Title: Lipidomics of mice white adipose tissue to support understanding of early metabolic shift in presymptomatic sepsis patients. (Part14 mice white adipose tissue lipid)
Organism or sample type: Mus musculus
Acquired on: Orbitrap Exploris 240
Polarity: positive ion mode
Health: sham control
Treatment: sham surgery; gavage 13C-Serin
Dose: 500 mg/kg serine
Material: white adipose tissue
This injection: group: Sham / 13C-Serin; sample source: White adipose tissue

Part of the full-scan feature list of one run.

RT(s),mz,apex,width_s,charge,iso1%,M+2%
345,268.978,3.9e5,5,-,-,-
345,864.232,3.7e6,5,1,79,61
345,669.156,1.7e6,7,1,57,63
345,728.231,1.2e6,7,-,-,-
345,822.148,1.0e6,5,1,79,58
345,299.062,9.1e5,7,1,25,-
345,730.537,9.0e5,7,-,-,-
345,729.230,8.8e5,7,1,59,-
345,857.129,8.7e5,6,1,84,95
345,707.113,6.4e5,8,-,-,-
345,820.282,5.6e5,12,-,-,-
345,782.189,4.2e5,5,-,-,-
345,987.216,3.8e5,6,1,85,69
346,202.078,3.4e6,14,1,9,-
346,801.162,1.8e6,6,-,-,-
346,802.163,1.7e6,6,1,66,38
346,878.250,9.2e5,5,1,86,55
347,843.153,3.9e5,6,1,48,-
347,841.153,3.7e5,7,-,-,-
348,910.219,9.2e5,10,1,87,-
349,938.212,7.9e5,4,1,82,-
349,700.197,4.8e5,8,-,-,-
350,954.244,3.2e6,7,1,93,80
350,918.145,1.4e6,7,-,-,-
350,919.149,1.4e6,7,1,56,29
350,877.160,1.4e6,7,1,76,81
350,850.252,5.3e5,6,-,-,-
350,851.253,4.7e5,5,1,73,42
351,933.127,2.1e6,7,1,80,81
351,788.269,1.5e6,6,1,75,61
351,917.151,1.4e6,7,-,-,-
352,445.120,3.4e6,6,1,40,26
352,355.070,2.0e6,7,1,27,16
352,647.144,1.8e6,5,1,53,42
352,429.089,4.4e5,8,-,-,-
353,627.284,8.8e5,6,1,54,-
353,627.148,7.8e5,5,-,-,-
353,519.139,7.5e5,7,-,-,-
353,743.193,5.8e5,7,-,-,-
353,640.232,5.8e5,7,1,58,38
353,628.145,5.4e5,5,-,-,-
353,631.172,4.5e5,5,1,54,38
353,520.140,4.2e5,7,-,-,-
353,653.230,3.6e5,5,-,-,-
353,832.294,1.3e6,6,1,85,57
353,668.263,1.2e6,7,1,68,-
353,741.195,1.1e6,7,-,-,-
353,787.065,5.8e5,7,1,58,-
353,627.161,5.6e5,6,-,-,-
353,225.043,4.4e5,13,-,-,-
353,781.187,3.8e5,5,-,-,-
354,525.047,5.5e5,8,3,112,-
354,797.163,4.9e5,6,-,-,-
354,402.349,3.7e5,5,1,38,-
355,787.565,5.2e5,8,-,-,-
356,517.902,1.3e6,7,2,69,-
356,1034.797,4.0e5,6,1,69,-
357,747.152,9.0e5,6,1,55,28
357,926.252,7.8e5,10,-,-,-
357,928.250,6.0e5,7,-,-,-
358,783.110,1.8e6,6,1,73,61
358,745.154,1.4e6,5,-,-,-
358,746.154,1.1e6,6,-,-,-
358,767.135,9.1e5,5,1,70,60
358,790.212,5.4e6,5,1,78,58
358,756.554,4.2e6,10,1,49,14
358,804.226,2.1e6,6,1,67,55
358,818.242,1.6e6,6,1,75,61
359,577.127,1.1e6,5,1,52,33
359,698.274,1.0e6,5,1,63,48
360,671.243,2.7e6,8,-,-,-
360,1001.269,4.5e5,7,1,87,53
361,972.164,1.5e6,7,1,92,78
361,1000.268,4.4e5,8,-,-,-
361,1000.195,3.8e5,6,-,-,-
362,1028.226,7.3e5,7,1,82,-
362,1001.196,4.4e5,6,1,101,47
364,723.143,2.6e6,4,1,63,54
364,744.261,1.3e6,16,1,76,58
364,730.245,1.0e6,3,1,62,46
364,579.105,6.8e5,3,-,-,-
364,1030.226,5.9e5,8,-,-,-
364,670.157,4.6e5,3,-,-,-
365,806.570,4.9e6,6,1,44,-
368,911.313,5.8e6,8,1,42,-
368,877.262,5.1e6,8,-,-,-
368,227.022,2.5e6,7,-,-,-
368,212.937,1.6e6,3,-,-,-
368,851.390,5.8e6,8,-,-,-
368,225.043,4.4e6,7,-,-,-
368,212.566,4.2e6,7,-,-,-
368,835.231,3.3e6,6,1,58,82
368,213.066,2.8e6,7,-,-,-
368,212.559,2.1e6,7,-,-,-
368,341.018,1.9e6,8,-,-,-
368,876.264,1.9e6,8,-,-,-
368,227.448,1.8e6,8,-,-,-
369,285.010,6.1e6,7,-,-,-
369,851.420,4.5e6,6,-,-,-
369,415.037,3.0e6,6,-,-,-
369,903.262,2.3e6,5,-,-,-
369,901.261,2.2e6,9,-,-,-
369,248.059,2.1e6,6,-,-,-
369,902.265,2.1e6,7,-,-,-
369,213.315,1.9e6,7,-,-,-
369,227.452,1.6e6,6,-,-,-
369,389.112,1.5e6,7,-,-,-
369,269.978,1.3e6,8,-,-,-
370,853.165,6.1e6,6,-,-,-
370,891.277,5.4e6,8,-,-,-
370,429.089,4.8e6,6,1,44,-
370,308.026,3.7e6,7,-,-,-
370,212.816,3.1e6,7,-,-,-
370,213.309,1.3e6,5,-,-,-
370,883.279,5.2e6,9,1,33,-
370,896.298,4.5e6,8,1,35,-
370,864.266,4.2e6,7,1,85,71
370,281.051,2.5e6,7,-,-,-
370,297.082,2.2e6,7,-,-,-
371,223.064,2.7e6,7,-,-,-
371,820.213,2.3e6,6,-,-,-
371,463.130,1.7e6,4,-,-,-
372,503.108,1.7e6,10,-,-,-
373,1000.266,7.2e5,4,-,-,-
373,554.176,1.0e6,14,1,36,-
374,672.241,7.1e5,21,-,-,-
374,240.096,6.7e5,105,-,-,-
374,202.083,4.8e5,5,-,-,-
375,519.139,3.4e6,5,1,51,33
375,609.188,2.3e6,6,1,52,-
375,757.558,6.5e5,7,-,-,-
375,239.095,4.6e5,8,-,-,-
375,654.248,1.3e6,5,1,60,-
376,780.229,8.4e5,24,-,-,-
376,762.179,6.4e5,10,-,-,-
376,670.156,4.1e5,5,-,-,-
377,564.075,1.9e6,6,-,-,-
377,582.473,1.5e6,6,1,33,-
377,611.189,8.2e5,6,-,-,-
377,748.258,7.0e5,7,-,-,-
377,710.168,6.4e5,7,-,-,-
377,656.194,5.5e5,6,-,-,-
377,669.155,5.1e5,4,-,-,-
377,744.260,6.2e6,7,1,76,53
377,707.169,3.4e6,7,1,66,47
377,563.074,3.0e6,5,-,-,-
377,758.276,2.0e6,7,1,54,53
377,728.231,2.0e6,5,-,-,-
377,756.557,1.5e6,10,-,-,-
377,565.073,1.3e6,6,1,33,-
377,475.004,1.1e6,5,1,42,36
377,655.195,7.2e5,6,-,-,-
377,769.142,7.1e5,5,1,65,59
377,924.270,5.7e5,7,-,-,-
377,637.183,5.3e5,3,-,-,-
377,1042.279,4.4e5,10,-,-,-
377,612.164,4.1e5,7,-,-,-
377,704.293,3.9e5,5,-,-,-
378,579.106,2.7e6,6,1,53,42
379,727.234,8.6e5,5,-,-,-
379,968.260,2.3e6,7,1,81,78
379,729.231,1.9e6,5,-,-,-
379,747.261,1.6e6,7,-,-,-
379,716.230,1.1e6,7,1,55,-
379,727.140,1.1e6,6,1,39,-
379,735.242,6.0e5,5,-,-,-
379,681.473,4.8e5,7,1,64,-
380,819.173,4.5e6,6,-,-,-
380,820.173,3.8e6,7,1,77,39
380,801.161,1.7e6,6,1,70,62
380,729.122,1.1e6,6,1,75,51
380,842.153,1.0e6,5,-,-,-
380,740.545,6.3e5,7,1,52,-
380,878.161,4.1e5,5,-,-,-
381,864.227,4.7e6,7,1,83,69
381,940.229,1.9e6,7,-,-,-
381,941.230,1.9e6,6,1,87,49
381,726.531,1.4e6,5,1,53,-
381,841.153,1.1e6,7,-,-,-
381,804.550,6.6e5,6,1,53,-
381,926.254,4.8e5,8,1,74,64
381,762.820,3.9e5,5,-,-,-
381,879.162,3.9e5,5,-,-,-
381,863.216,3.8e5,5,-,-,-
381,877.163,3.7e5,8,-,-,-
381,857.129,1.0e6,8,1,83,71
381,843.152,8.9e5,7,1,67,30
381,933.128,5.2e5,7,1,60,70
381,629.193,4.6e5,3,-,-,-
381,1044.278,4.0e5,8,-,-,-
382,954.241,7.1e5,7,1,76,64
383,730.209,1.3e6,6,1,63,54
383,910.219,5.4e5,10,-,-,-
383,911.218,5.0e5,10,-,-,-
383,714.507,1.6e6,7,1,47,14
384,986.216,1.8e6,12,1,87,-
384,648.254,7.0e5,6,1,59,36
384,1014.249,4.4e5,10,1,100,95
385,647.145,7.3e5,5,1,50,49
387,450.431,9.4e5,5,1,27,-
387,668.263,4.6e5,5,1,47,-
387,653.122,3.8e5,3,-,-,-
387,654.247,2.8e6,5,1,57,43
387,788.232,1.0e6,4,-,-,-
387,522.151,9.9e5,6,-,-,-
387,789.233,8.2e5,4,1,67,38
387,743.174,5.6e5,6,-,-,-
388,760.201,5.7e6,6,1,75,55
388,523.151,5.8e5,7,-,-,-
388,524.148,4.3e5,5,1,46,-
388,445.120,1.8e6,10,-,-,-
388,560.903,7.3e5,7,2,85,-
389,519.139,2.0e6,10,1,50,31
389,841.197,1.3e6,6,-,-,-
389,446.121,8.9e5,8,-,-,-
390,716.229,2.7e6,8,1,55,-
390,892.258,2.4e6,6,1,76,74
390,719.229,4.9e5,9,-,-,-
390,774.253,3.7e5,3,-,-,-
390,671.241,9.5e5,8,-,-,-
390,764.522,7.7e5,6,1,62,-
390,429.089,5.5e5,6,-,-,-
390,583.103,4.2e5,7,-,-,-
391,703.149,1.8e6,6,-,-,-
391,593.158,1.6e6,6,1,51,-
391,670.240,1.2e6,25,-,-,-
391,832.584,7.0e5,9,1,58,-
391,1063.216,5.4e5,10,-,-,-
392,758.276,5.2e6,8,-,-,-
392,475.004,3.2e6,6,1,45,25
392,704.147,1.5e6,6,-,-,-
392,727.235,1.2e6,6,-,-,-
392,762.273,5.6e5,8,-,-,-
392,447.118,5.5e5,11,-,-,-
392,221.084,4.8e5,4,-,-,-
392,746.221,4.8e5,8,-,-,-
392,807.093,4.6e5,4,-,-,-
392,747.219,4.5e5,5,-,-,-
392,639.165,4.5e5,5,-,-,-
392,227.450,4.3e5,8,-,-,-
392,748.219,4.1e5,7,-,-,-
392,489.056,3.7e5,5,-,-,-
392,655.195,3.2e6,6,1,60,47
392,769.141,2.0e6,6,1,57,47
392,612.164,1.9e6,7,1,34,44
392,203.086,1.9e6,6,-,-,-
392,359.028,7.0e5,7,-,-,-
392,798.156,6.5e5,7,-,-,-
392,400.985,4.6e5,6,-,-,-
393,718.229,1.2e6,8,-,-,-
393,523.097,1.1e6,6,1,40,-
393,791.121,7.0e5,8,-,-,-
393,239.095,4.0e5,8,-,-,-
393,618.154,3.7e5,8,-,-,-
394,748.259,1.6e6,10,1,40,-
394,418.995,5.0e5,6,-,-,-
394,759.277,3.4e6,8,1,76,36
394,684.203,1.1e6,7,-,-,-
394,763.181,3.8e5,10,-,-,-
395,376.395,7.1e5,3,-,-,-
396,759.588,4.4e6,6,1,47,15
396,570.548,2.0e6,6,1,45,-
396,756.554,1.3e6,8,1,43,-
396,742.561,1.3e6,6,1,44,-
397,968.259,2.5e6,7,1,84,-
397,971.260,1.2e6,6,-,-,-
397,714.507,4.5e5,7,-,-,-
398,744.553,2.0e6,7,1,44,15
398,790.537,4.0e5,5,1,43,-
398,369.352,4.0e6,7,1,30,4
398,440.332,5.3e5,5,-,-,-
399,659.491,1.1e6,8,2,76,-
399,972.166,6.4e5,12,1,70,72
399,371.264,7.8e5,5,2,60,-
399,892.300,6.4e5,9,1,68,70
400,439.997,4.7e5,9,-,-,-
401,986.216,1.2e6,8,1,91,73
401,722.549,4.5e5,3,2,119,-
401,725.557,1.4e6,5,1,42,11
402,1000.268,2.4e6,7,1,94,97
404,630.193,4.9e5,34,-,-,-
405,836.199,6.0e6,7,1,75,64
405,892.257,1.1e6,7,1,79,64
405,801.162,1.1e6,7,1,73,65
405,878.242,7.5e5,6,1,73,73
405,893.192,6.0e5,7,-,-,-
405,895.190,5.5e5,7,1,48,31
405,857.129,5.2e5,6,1,79,74
405,841.153,4.5e5,7,-,-,-
406,864.230,2.1e6,7,1,83,68
406,520.225,1.6e6,6,1,48,25
406,894.192,5.9e5,7,-,-,-
406,580.192,4.7e5,7,1,49,35
406,842.154,4.4e5,6,1,85,48
407,640.232,4.4e6,7,1,57,43
407,740.523,3.4e6,8,1,48,13
408,806.570,5.1e6,9,1,53,-
411,416.365,6.2e5,7,1,36,-
411,917.149,5.3e5,11,-,-,-
411,910.218,2.3e6,17,1,85,-
411,970.258,1.8e6,23,-,-,-
411,954.244,1.1e6,14,1,93,81
411,918.146,5.0e5,14,1,85,53
411,972.257,4.8e5,15,-,-,-
412,706.539,9.5e5,9,1,41,-
412,933.126,6.9e5,13,1,90,88
413,812.323,7.4e5,7,1,69,54
413,940.228,3.3e6,14,1,79,73
413,1193.168,3.6e5,6,1,103,71
415,1164.137,1.2e6,7,1,107,109
415,1220.200,3.9e5,7,1,106,-
417,760.201,2.7e6,7,1,73,60
417,788.233,3.8e5,8,1,80,61
418,1000.268,1.3e6,8,1,99,89
419,738.647,6.4e6,8,1,45,11
419,986.216,2.6e6,13,1,94,90
419,875.181,4.5e5,7,1,74,64
419,938.253,3.9e5,15,1,88,-
419,1042.279,8.8e5,11,1,97,92
419,1074.287,6.5e5,14,1,105,100
419,1016.247,4.3e5,13,1,65,33
420,832.585,7.1e5,11,1,56,21
420,966.280,4.5e5,8,1,85,-
421,1014.248,4.5e5,15,-,-,-
423,686.219,2.9e6,9,1,69,47
423,893.302,3.8e5,21,-,-,-
423,836.544,3.4e6,9,1,49,15
423,924.270,9.9e5,3,1,85,85
423,748.185,4.6e5,9,1,42,20
423,580.192,4.5e5,7,1,47,31
424,878.284,1.5e6,9,1,87,70
424,729.590,6.0e5,9,1,52,15
424,1015.248,4.9e5,14,-,-,-
424,804.266,4.6e5,7,1,69,75
426,224.128,9.3e5,103,-,-,-
426,659.492,4.5e5,4,-,-,-
426,1062.230,4.3e5,7,1,80,-
427,1060.233,5.3e5,7,-,-,-
427,892.302,4.9e5,42,-,-,-
427,896.165,3.8e5,6,1,81,71
428,746.190,2.4e6,3,-,-,-
428,750.216,4.2e5,7,-,-,-
428,820.169,4.0e5,10,-,-,-
428,556.441,3.8e5,5,-,-,-
428,971.189,3.8e5,5,-,-,-
428,202.078,5.9e6,7,1,14,-
428,732.554,4.2e6,14,-,-,-
428,431.087,5.4e5,7,-,-,-
428,760.272,5.1e5,9,-,-,-
428,285.010,4.6e5,7,-,-,-
429,786.312,4.1e6,7,1,79,53
429,203.086,1.7e6,6,-,-,-
429,758.277,1.2e6,8,-,-,-
429,785.284,1.1e6,8,-,-,-
429,729.234,5.7e5,6,-,-,-
429,818.280,5.7e5,52,-,-,-
429,751.213,5.0e5,7,-,-,-
430,836.199,2.2e6,10,1,81,-
430,359.029,2.1e6,6,1,19,20
430,372.102,6.7e5,5,-,-,-
430,652.148,6.6e5,7,1,63,-
430,268.978,6.3e5,6,-,-,-
430,225.043,4.0e5,8,-,-,-
430,765.191,3.4e6,7,1,58,45
430,745.192,2.5e6,7,-,-,-
430,429.089,2.3e6,7,1,39,-
430,355.070,2.2e6,7,1,34,24
430,733.556,2.1e6,11,1,30,-
430,771.275,1.5e6,8,-,-,-
430,299.062,1.4e6,7,1,24,-
430,445.120,1.2e6,8,-,-,-
430,684.204,6.9e5,6,1,62,-
430,519.138,6.3e5,9,1,54,-
430,893.259,5.0e5,5,-,-,-
430,769.185,3.9e5,8,-,-,-
431,790.247,4.6e6,7,1,76,66
431,651.147,8.8e5,6,-,-,-
431,749.215,8.6e5,5,-,-,-
431,796.276,4.9e5,5,-,-,-
431,770.278,4.6e5,6,-,-,-
431,821.274,3.9e5,4,-,-,-
432,838.200,1.5e6,10,1,58,39
432,816.263,1.3e6,6,1,56,-
432,759.278,7.2e5,7,-,-,-
432,819.274,6.6e5,10,-,-,-
432,454.462,6.5e5,6,-,-,-
432,446.121,6.2e5,8,-,-,-
432,864.232,6.1e5,9,-,-,-
432,892.261,4.9e5,5,-,-,-
432,389.397,4.5e5,64,-,-,-
432,968.261,8.5e5,10,1,92,83
432,865.233,6.6e5,9,-,-,-
432,940.231,5.6e5,7,-,-,-
432,555.177,4.0e5,5,-,-,-
433,912.207,1.2e6,8,1,76,59
434,904.590,1.1e6,7,1,50,20
434,910.219,1.1e6,8,-,-,-
434,911.219,1.1e6,7,-,-,-
436,815.213,3.9e5,7,-,-,-
437,906.315,1.3e6,19,1,80,69
